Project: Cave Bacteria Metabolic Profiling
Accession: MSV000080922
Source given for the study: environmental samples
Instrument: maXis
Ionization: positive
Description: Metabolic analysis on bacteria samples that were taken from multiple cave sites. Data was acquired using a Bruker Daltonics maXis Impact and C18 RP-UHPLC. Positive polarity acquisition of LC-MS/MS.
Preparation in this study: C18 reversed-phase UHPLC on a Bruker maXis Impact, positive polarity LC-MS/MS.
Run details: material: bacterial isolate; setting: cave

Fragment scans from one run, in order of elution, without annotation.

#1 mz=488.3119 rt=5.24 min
101.070 4 / 201.091 3 / 211.146 3 / 240.093 3 / 241.081 3
282.288 4 / 284.269 100 / 285.271 17 / 286.271 4 / 325.299 3
388.770 5 / 389.260 3 / 409.315 8 / 410.318 3 / 430.287 4
431.268 3 / 449.234 3 / 452.792 7 / 453.295 8 / 479.304 4
479.806 6 / 488.312 30

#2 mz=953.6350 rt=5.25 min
84.081 2 / 87.104 2 / 183.147 3 / 218.113 2 / 245.118 2
284.269 29 / 285.273 6 / 307.234 2 / 308.272 2 / 319.158 3
453.267 2 / 478.384 2 / 505.368 2 / 519.355 2 / 670.372 2
678.371 2 / 743.029 2 / 748.881 2 / 935.614 5 / 936.619 2
937.630 3 / 953.638 100

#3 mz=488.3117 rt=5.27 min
86.095 6 / 109.100 6 / 110.069 6 / 117.063 8 / 169.134 6
183.148 7 / 200.103 10 / 237.086 7 / 284.269 100 / 285.274 21
298.223 6 / 310.220 7 / 329.245 8 / 393.322 6 / 409.316 24
410.317 9 / 443.289 6 / 449.237 6 / 457.301 8 / 479.300 6
479.815 10 / 488.315 44

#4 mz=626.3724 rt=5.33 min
84.044 9 / 96.043 5 / 126.055 19 / 144.066 24 / 145.051 4
145.068 4 / 294.240 32 / 295.248 5 / 306.243 11 / 354.263 14
355.263 4 / 372.272 33 / 373.274 7 / 478.994 5 / 534.328 8
540.005 5 / 541.007 17 / 542.010 4 / 559.018 4 / 622.025 6
623.031 100 / 624.030 35

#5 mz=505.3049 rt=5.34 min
84.048 10 / 109.103 14 / 120.081 14 / 136.079 17 / 186.122 11
201.082 12 / 201.116 11 / 211.149 20 / 235.129 13 / 266.126 11
284.268 100 / 285.270 26 / 307.105 11 / 344.107 13 / 384.187 12
438.273 10 / 438.775 9 / 439.282 10 / 469.798 14 / 483.231 11
496.809 12 / 505.300 41

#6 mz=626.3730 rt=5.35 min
84.047 3 / 126.055 5 / 144.064 6 / 294.240 13 / 306.241 5
354.262 4 / 355.262 4 / 372.272 9 / 373.273 3 / 394.973 3
455.989 4 / 456.992 3 / 476.996 3 / 477.996 3 / 479.999 3
540.006 6 / 541.006 13 / 542.009 5 / 559.013 4 / 622.032 5
623.031 100 / 624.030 33

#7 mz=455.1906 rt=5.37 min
83.059 14 / 84.044 14 / 90.013 11 / 96.045 14 / 110.069 19
140.070 14 / 164.930 12 / 167.060 19 / 185.069 33 / 193.171 11
195.053 13 / 213.065 29 / 220.207 11 / 237.263 11 / 256.238 23
261.146 28 / 280.145 100 / 281.149 17 / 294.127 13 / 303.130 15
308.137 25 / 319.010 12

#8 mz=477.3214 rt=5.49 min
86.095 21 / 110.072 12 / 155.117 12 / 169.139 15 / 185.164 18
187.067 13 / 196.174 14 / 197.130 11 / 204.097 11 / 216.096 13
247.725 11 / 254.719 24 / 256.235 13 / 288.118 14 / 310.316 25
312.299 100 / 313.303 18 / 330.121 12 / 411.373 14 / 419.339 19
437.347 63 / 438.347 20

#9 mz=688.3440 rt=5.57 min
116.069 15 / 183.149 84 / 184.152 8 / 211.143 63 / 212.146 12
229.153 8 / 250.061 12 / 267.093 3 / 268.070 29 / 269.076 4
326.206 20 / 327.208 5 / 335.149 100 / 336.151 24 / 337.158 5
363.143 64 / 364.148 20 / 460.196 16 / 461.197 7 / 573.279 4
662.371 5 / 663.366 3

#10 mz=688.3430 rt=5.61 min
86.099 8 / 109.079 8 / 116.073 16 / 183.148 70 / 184.152 17
211.145 33 / 212.146 13 / 229.153 12 / 250.063 12 / 267.088 9
268.071 21 / 269.076 13 / 326.207 27 / 327.217 8 / 335.148 100
336.152 16 / 363.143 76 / 364.144 14 / 365.143 7 / 429.153 8
453.185 10 / 460.194 14

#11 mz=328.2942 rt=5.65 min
98.985 9 / 100.070 9 / 125.136 9 / 135.069 10 / 152.158 9
154.022 10 / 154.939 10 / 159.063 9 / 216.065 9 / 233.228 9
244.095 9 / 251.233 9 / 252.123 13 / 268.262 16 / 269.265 12
282.110 10 / 282.178 9 / 286.273 31 / 311.282 10 / 319.102 10
326.383 10 / 328.294 100

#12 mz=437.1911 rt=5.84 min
84.079 8 / 85.049 5 / 133.062 5 / 143.123 5 / 158.004 4
167.156 4 / 184.126 4 / 195.108 5 / 216.074 5 / 216.138 4
229.157 5 / 244.159 5 / 268.260 10 / 269.105 4 / 303.119 32
304.118 5 / 339.201 4 / 391.229 4 / 407.161 4 / 410.256 4
435.295 5 / 437.191 100
